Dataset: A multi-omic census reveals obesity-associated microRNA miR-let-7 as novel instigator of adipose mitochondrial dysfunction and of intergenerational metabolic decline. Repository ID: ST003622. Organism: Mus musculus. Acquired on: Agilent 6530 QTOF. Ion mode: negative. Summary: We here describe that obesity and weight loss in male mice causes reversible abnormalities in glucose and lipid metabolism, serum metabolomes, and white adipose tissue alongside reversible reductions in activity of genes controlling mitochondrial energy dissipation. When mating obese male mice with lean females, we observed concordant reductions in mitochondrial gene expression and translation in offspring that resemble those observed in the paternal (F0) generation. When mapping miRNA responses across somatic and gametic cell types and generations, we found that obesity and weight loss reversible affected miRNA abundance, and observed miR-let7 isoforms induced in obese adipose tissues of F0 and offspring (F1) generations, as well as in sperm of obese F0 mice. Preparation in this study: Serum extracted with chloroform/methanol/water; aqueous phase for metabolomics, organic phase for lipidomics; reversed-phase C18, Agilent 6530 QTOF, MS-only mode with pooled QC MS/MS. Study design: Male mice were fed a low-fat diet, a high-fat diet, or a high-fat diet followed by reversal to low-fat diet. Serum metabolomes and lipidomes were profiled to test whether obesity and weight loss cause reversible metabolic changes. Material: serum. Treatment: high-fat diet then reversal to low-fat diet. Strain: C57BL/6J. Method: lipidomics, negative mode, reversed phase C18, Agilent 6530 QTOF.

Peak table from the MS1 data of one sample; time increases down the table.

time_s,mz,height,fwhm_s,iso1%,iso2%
621,155.028,1.5e3,5,-,-
621,487.303,1.3e3,32,-,-
621,139.004,1.2e3,11,-,-
621,396.984,1.1e3,6,-,-
621,489.283,1.4e3,30,-,-
621,383.011,1.2e3,19,-,-
621,192.958,1.1e3,38,-,-
622,358.993,1.9e3,4,-,-
622,240.097,1.6e3,13,-,-
622,604.996,1.4e3,5,-,-
622,203.100,1.1e3,17,-,-
622,663.011,1.1e3,4,-,-
622,283.030,3.2e3,73,-,-
622,301.009,1.4e3,5,-,-
623,389.288,1.8e3,72,-,-
623,202.029,1.4e3,14,-,-
623,403.115,1.2e3,3,-,-
623,138.019,1.3e3,30,-,-
623,195.080,1.2e3,6,-,-
624,299.144,1.5e3,15,-,-
624,160.059,1.2e3,15,-,-
625,642.994,1.8e3,155,-,-
625,447.028,2.3e3,24,38,-
625,358.997,2.2e3,9,-,-
625,520.967,1.8e3,39,-,-
625,146.969,1.3e3,18,-,-
625,422.995,1.2e3,20,-,-
626,529.015,1.2e3,10,-,-
626,203.028,1.7e3,8,-,-
626,560.993,1.3e3,6,-,-
626,489.288,1.2e3,6,-,-
627,390.004,1.4e3,19,-,-
627,581.034,1.4e3,8,-,-
627,1037.007,1.4e3,73,-,-
627,474.400,1.1e3,11,-,-
627,225.995,1.2e3,13,-,-
627,241.214,1.2e3,25,-,-
628,906.845,1.4e3,6,-,-
628,808.771,1.2e3,8,46,-
628,813.010,1.1e3,31,-,-
628,209.003,2.8e3,100,-,-
628,101.000,2.3e3,32,-,-
628,159.076,2.1e3,8,-,-
628,142.115,1.3e3,12,-,-
629,421.154,1.7e3,12,-,-
629,1048.922,2.0e3,6,56,-
629,383.171,1.7e3,13,-,-
629,467.302,1.5e3,18,-,-
629,383.011,1.2e3,24,-,-
629,553.024,1.1e3,5,-,-
629,1111.937,1.1e3,6,-,-
630,403.119,1.6e3,6,-,-
630,389.997,1.4e3,3,-,-
630,511.015,1.2e3,52,-,-
630,358.994,2.0e3,7,-,-
630,337.227,1.5e3,26,-,-
630,179.059,1.4e3,5,-,-
630,469.202,1.3e3,13,-,-
631,146.968,1.2e3,3,-,-
631,493.019,1.1e3,18,-,-
632,375.176,1.4e3,24,-,-
633,581.028,1.3e3,5,-,-
633,792.995,1.1e3,17,-,-
634,155.000,3.3e3,21,-,-
634,389.027,1.9e3,33,-,-
634,233.028,1.3e3,21,-,-
634,520.908,1.3e3,4,-,-
634,283.030,3.4e3,84,-,-
634,240.976,1.6e3,13,-,-
634,1079.977,1.3e3,46,-,-
635,365.029,2.7e3,42,-,-
635,301.007,1.6e3,23,-,-
635,174.001,1.5e3,58,-,-
635,202.027,1.4e3,3,-,-
636,225.020,1.6e3,5,-,-
636,182.987,1.2e3,16,-,-
636,611.016,1.2e3,9,-,-
637,447.023,2.2e3,2,-,-
637,179.054,1.7e3,8,-,-
637,553.029,1.3e3,4,-,-
637,225.993,1.4e3,3,-,-
638,220.999,1.9e3,37,-,-
638,217.121,2.7e3,36,-,-
639,920.868,1.7e3,10,-,-
639,471.027,1.5e3,46,-,-
639,629.014,1.2e3,24,-,-
639,553.019,1.1e3,5,-,-
639,219.004,1.7e3,15,-,-
639,382.129,1.3e3,19,-,-
640,447.028,2.5e3,2,-,-
640,423.133,1.4e3,16,-,-
640,822.788,1.2e3,9,79,-
640,307.026,1.9e3,24,-,-
640,520.970,1.6e3,2,-,-
640,225.995,1.4e3,9,-,-
640,523.007,1.3e3,4,-,-
640,160.060,1.1e3,5,-,-
641,522.998,1.7e3,4,-,-
641,529.013,1.3e3,10,-,-
641,146.970,1.2e3,2,-,-
641,195.085,1.2e3,3,-,-
641,813.015,1.1e3,8,-,-
641,358.995,2.1e3,32,-,-
641,921.869,1.2e3,10,-,-
641,159.109,1.2e3,3,-,-
641,182.992,1.1e3,4,-,-
642,581.030,1.6e3,4,-,-
642,605.007,1.4e3,4,-,-
642,454.118,1.3e3,25,-,-
642,150.998,1.3e3,118,-,-
642,352.212,1.4e3,46,-,-
643,100.997,2.2e3,3,-,-
643,827.003,1.2e3,46,-,-
643,138.021,1.2e3,7,-,-
643,695.005,2.1e3,144,37,-
643,946.900,1.3e3,5,-,-
643,142.116,1.3e3,12,-,-
643,948.997,1.2e3,21,-,-
643,499.167,1.2e3,19,-,-
643,553.028,1.2e3,7,-,-
643,384.997,1.1e3,3,-,-
643,282.972,1.5e3,31,-,-
643,219.007,1.4e3,2,-,-
643,301.009,1.4e3,10,-,-
644,915.009,1.2e3,61,-,-
644,839.022,1.1e3,24,-,-
644,154.999,3.1e3,9,-,-
644,227.199,1.2e3,24,-,-
644,146.968,1.2e3,3,-,-
644,629.018,1.1e3,7,-,-
645,604.998,1.6e3,21,-,-
645,202.028,1.3e3,3,-,-
645,225.021,2.2e3,6,-,-
645,627.219,1.1e3,6,-,-
646,155.026,1.7e3,9,-,-
646,299.144,1.4e3,2,-,-
646,238.997,1.4e3,27,-,-
646,745.013,1.2e3,22,-,-
646,504.130,1.1e3,49,-,-
646,363.249,1.1e3,10,-,-
646,464.139,1.1e3,5,-,-
646,529.015,1.3e3,3,50,-
646,732.994,1.1e3,35,-,-
647,138.019,1.2e3,7,-,-
647,382.134,1.1e3,6,-,-
647,422.129,3.4e3,141,-,-
647,288.012,2.3e3,14,-,-
647,240.978,1.6e3,15,-,-
647,1037.008,1.5e3,21,-,-
647,219.003,1.4e3,4,-,-
647,915.004,1.3e3,5,-,-
647,195.082,1.2e3,8,-,-
647,965.994,1.1e3,30,-,-
649,233.030,1.2e3,5,-,-
649,888.994,1.1e3,45,-,-
649,423.132,1.7e3,16,-,-
649,581.034,1.5e3,18,-,-
649,961.037,1.3e3,33,-,-
649,635.027,1.2e3,38,-,-
650,469.275,1.2e3,4,-,-
650,611.023,1.2e3,7,-,-
650,422.998,1.1e3,3,-,-
650,181.067,1.3e3,8,-,-
650,396.983,1.3e3,16,-,-
650,1647.998,1.3e3,8,-,-
651,421.155,2.2e3,22,-,-
651,966.854,1.3e3,9,-,-
651,447.025,2.5e3,40,-,-
651,581.026,1.4e3,7,-,-
651,146.970,1.3e3,18,-,-
651,356.968,1.2e3,8,-,-
651,261.135,1.1e3,20,-,-
652,523.001,1.8e3,16,-,-
652,337.229,1.6e3,19,-,-
652,367.006,1.2e3,8,-,-
652,483.138,1.1e3,6,-,-
653,102.934,1.5e3,28,-,-
653,100.998,2.1e3,10,-,-
653,961.022,1.4e3,8,-,-
653,717.031,1.2e3,15,-,-
654,155.000,2.8e3,4,-,-
654,454.117,1.4e3,12,-,-
654,366.990,1.3e3,9,-,-
654,423.141,2.0e3,6,-,-
654,155.029,1.9e3,4,-,-
654,422.992,1.2e3,23,-,-
655,553.025,1.2e3,9,-,-
655,499.034,1.9e3,26,-,-
655,339.199,1.2e3,10,-,-
656,529.008,1.4e3,6,-,-
656,403.118,1.3e3,13,-,-
656,375.175,1.6e3,8,-,-
656,471.028,1.5e3,18,-,-
656,472.005,1.4e3,43,-,-
656,611.018,1.2e3,5,-,-
656,422.996,1.2e3,17,-,-
657,478.988,1.7e3,168,-,-
657,311.167,2.2e3,44,-,-
657,240.096,1.8e3,28,-,-
657,274.961,1.2e3,15,-,-
658,155.004,3.2e3,6,-,-
658,538.025,1.2e3,19,-,-
659,440.996,1.7e3,33,-,-
659,301.006,1.4e3,11,-,-
659,225.993,1.2e3,7,-,-
659,401.133,1.2e3,23,-,-
659,307.027,1.8e3,10,-,-
659,469.203,1.7e3,5,-,-
659,865.013,1.3e3,5,-,-
660,288.012,2.2e3,7,-,-
660,195.079,1.1e3,7,-,-
660,375.179,1.4e3,8,-,-
660,908.997,1.3e3,28,-,-
660,874.026,1.2e3,42,-,-
660,367.008,1.2e3,3,-,-
661,160.974,2.6e3,95,-,-
661,269.244,1.3e3,5,-,-
661,396.986,1.2e3,18,-,-
661,156.027,1.2e3,6,-,-
661,997.000,1.1e3,5,-,-
661,867.007,1.8e3,148,-,-
662,520.907,1.6e3,9,-,-
662,220.998,1.6e3,12,-,-
662,489.283,1.4e3,39,-,-
662,212.097,1.2e3,26,-,-
662,948.904,1.4e3,2,76,-
662,238.998,1.4e3,8,-,-
662,974.920,1.3e3,8,-,-
663,225.024,2.1e3,31,-,-
663,383.012,1.3e3,29,-,-
663,195.084,1.1e3,7,-,-
663,225.998,1.2e3,10,-,-
664,101.001,2.2e3,7,-,-
664,554.009,1.3e3,12,-,-
664,387.193,2.4e3,3,-,-
665,234.975,1.3e3,61,-,-
665,483.134,1.1e3,10,-,-
665,182.987,1.1e3,18,-,-
665,101.017,1.9e3,22,-,-
665,192.957,1.2e3,30,-,-
666,100.996,1.9e3,4,-,-
666,403.115,1.2e3,2,-,-
666,240.098,1.6e3,8,-,-
666,382.131,1.5e3,18,-,-
666,241.091,1.1e3,6,-,-
667,171.095,1.2e3,7,-,-
667,547.013,1.1e3,18,-,-
667,155.000,2.9e3,10,-,-
667,309.172,2.7e3,71,-,-
667,487.304,1.6e3,49,-,-
668,421.156,2.4e3,45,-,-
668,307.025,2.1e3,12,-,-
668,611.012,1.3e3,6,-,-
668,1053.890,1.1e3,5,-,-
668,306.216,1.1e3,5,-,-
668,288.015,2.6e3,10,-,-
668,321.207,1.3e3,16,-,-
668,464.131,1.1e3,11,-,-
669,449.003,1.9e3,13,-,-
669,389.026,1.7e3,7,-,-
669,365.262,1.3e3,16,-,-
669,138.019,1.3e3,21,-,-
669,469.275,1.3e3,5,-,-
669,134.045,1.8e3,48,-,-
669,292.198,1.3e3,31,-,-
670,241.215,1.9e3,20,-,-
670,352.211,1.7e3,26,-,-
670,261.135,1.4e3,15,-,-
670,169.061,1.3e3,4,-,-
670,203.100,1.1e3,11,-,-
670,100.996,2.0e3,4,-,-
670,403.117,1.5e3,12,-,-
670,294.179,1.3e3,18,-,-
670,798.043,1.2e3,52,-,-
670,711.015,1.2e3,7,-,-
670,768.993,1.1e3,4,-,-
670,622.003,1.1e3,45,-,-
671,376.100,2.8e3,46,-,-
671,319.229,2.6e3,37,24,-
671,240.977,2.2e3,57,-,-
671,341.110,2.0e3,20,-,-
671,219.005,1.6e3,24,-,-
671,367.357,1.6e3,19,-,-
671,489.288,1.4e3,20,-,-
671,297.149,1.3e3,8,-,-
671,511.013,1.3e3,7,-,-
671,395.386,1.1e3,8,-,-
671,256.234,3.1e3,25,-,-
671,203.028,2.1e3,33,-,-
671,307.028,1.7e3,9,-,-
671,375.177,1.7e3,28,-,-
672,441.253,1.2e3,11,-,-
672,396.979,1.2e3,3,-,-
672,581.029,1.7e3,23,-,-
672,113.098,1.2e3,3,-,-
672,493.019,1.1e3,30,-,-
673,269.244,1.8e3,18,-,-
673,181.069,1.6e3,11,-,-
673,160.057,1.5e3,24,-,-
673,155.004,3.0e3,11,-,-
673,464.136,1.3e3,5,-,-
674,353.202,2.5e3,56,-,-
674,297.083,1.9e3,57,-,-
674,227.199,1.6e3,47,-,-
674,529.013,1.5e3,5,-,-
674,441.248,1.4e3,3,-,-
674,130.943,1.3e3,41,-,-
674,212.095,1.2e3,16,-,-
674,373.201,1.2e3,57,-,-
674,463.188,1.1e3,2,-,-
675,766.980,1.7e3,96,-,-
675,390.002,1.7e3,36,-,-
675,732.991,1.3e3,33,-,-
675,827.003,1.2e3,27,-,-
675,307.998,1.2e3,26,-,-
675,467.303,2.4e3,121,-,-
675,238.998,1.4e3,4,-,-
675,381.165,1.3e3,3,-,-
675,156.024,1.1e3,11,-,-
676,449.003,2.0e3,14,-,-
676,358.995,1.7e3,5,-,-
676,378.099,1.3e3,37,-,-
676,161.045,1.2e3,13,-,-
676,325.182,2.5e3,50,-,-
676,203.028,1.9e3,24,-,-
676,352.212,1.8e3,45,-,-
676,381.227,1.4e3,65,-,-
676,271.085,1.2e3,3,-,-
677,474.401,1.4e3,51,-,-
677,128.033,1.1e3,26,-,-
677,379.085,1.1e3,6,-,-
678,159.076,2.5e3,50,-,-
678,284.265,1.5e3,20,-,-
678,160.055,1.4e3,8,-,-
678,181.068,1.2e3,4,-,-
678,271.083,1.2e3,13,-,-
678,311.167,2.9e3,40,-,-
678,337.229,2.6e3,43,-,-
678,339.199,1.6e3,19,-,-
678,415.304,1.2e3,10,-,-
678,693.011,1.1e3,21,-,-
679,363.248,1.9e3,32,-,-
679,389.289,1.6e3,150,-,-
679,766.986,1.4e3,9,-,-
679,202.031,1.2e3,5,-,-
679,253.030,1.7e3,3,-,-
679,839.024,1.3e3,33,-,-
679,403.119,1.3e3,2,-,-
680,239.000,1.4e3,4,-,-
680,865.020,1.2e3,14,-,-
680,171.133,1.2e3,31,-,-
680,374.993,2.5e3,62,-,-
680,649.011,2.2e3,98,-,-
680,169.060,1.2e3,9,-,-
681,142.116,1.4e3,15,-,-
681,531.004,1.9e3,38,-,-
681,441.254,1.4e3,8,-,-
681,464.135,1.3e3,18,-,-
682,469.202,1.9e3,17,-,-
682,397.225,1.6e3,59,-,-
682,256.235,2.1e3,4,-,-
682,423.136,1.7e3,12,-,-
682,301.007,1.5e3,9,-,-
682,274.961,1.4e3,29,-,-
682,663.025,1.3e3,18,-,-
682,396.985,1.2e3,49,-,-
682,1012.981,1.1e3,18,-,-
683,100.997,2.1e3,11,-,-
683,551.215,1.4e3,12,-,-
683,142.117,1.3e3,3,-,-
683,261.134,1.1e3,10,-,-
683,359.183,1.1e3,21,-,-
683,155.000,3.1e3,3,-,-
683,155.027,2.1e3,3,-,-
684,472.008,1.4e3,4,-,-
684,441.250,1.1e3,10,-,-
684,937.000,1.1e3,8,-,-
684,288.010,2.6e3,13,-,-
684,220.997,1.9e3,21,-,-
684,656.886,1.5e3,7,-,-
684,1037.005,1.5e3,9,-,-
685,792.858,1.4e3,25,-,-
685,627.217,1.2e3,25,-,-
685,253.030,2.0e3,18,-,-
685,523.002,1.9e3,26,-,-
685,219.008,1.3e3,4,-,-
686,113.070,2.4e3,11,-,-
686,160.058,1.2e3,9,-,-
686,358.998,2.0e3,16,-,-
686,225.023,1.8e3,10,-,-
686,687.000,1.3e3,13,-,-
686,693.014,1.1e3,8,-,-
687,447.022,2.5e3,5,-,-
687,269.240,1.2e3,8,-,-
687,340.122,1.3e3,5,-,-
687,202.030,1.3e3,7,-,-
688,422.131,2.9e3,47,-,-
688,423.131,1.5e3,6,-,-
688,611.012,1.3e3,12,-,-
688,212.098,1.2e3,9,-,-
